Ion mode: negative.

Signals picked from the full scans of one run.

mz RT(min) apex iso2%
157.862 9.61 6.1e0 -
741.415 9.61 5.1e0 -
134.991 9.62 1.0e1 -
168.992 9.63 1.1e1 -
1014.487 9.64 6.1e0 -
143.870 9.64 5.1e0 -
125.878 9.65 2.2e1 -
134.897 9.66 2.4e1 -
262.865 9.66 1.0e1 -
180.857 9.66 5.4e0 -
122.894 9.66 5.1e0 -
406.279 9.66 4.1e0 -
122.901 9.67 6.1e0 -
137.010 9.68 2.8e1 -
123.906 9.69 6.1e0 -
157.867 9.69 5.1e0 -
334.782 9.70 5.1e0 -
150.913 9.71 5.1e0 -
173.874 9.72 1.9e1 -
162.840 9.72 1.3e1 -
200.867 9.72 8.1e0 -
134.895 9.73 2.0e1 -
126.934 9.73 7.1e0 -
125.930 9.74 1.9e1 -
153.869 9.74 4.1e0 -
147.891 9.74 3.0e0 -
189.863 9.76 7.4e0 -
202.924 9.76 6.1e0 -
178.978 9.78 1.0e1 -
136.899 9.78 9.1e0 -
125.875 9.79 2.5e1 -
175.869 9.79 6.1e0 -
144.926 9.80 1.3e1 -
112.988 9.80 6.1e0 -
584.196 9.81 4.3e1 -
146.953 9.82 8.0e0 -
293.186 9.82 7.1e0 -
585.201 9.83 3.6e1 -
114.936 9.83 1.9e1 -
100.933 9.83 3.5e1 -
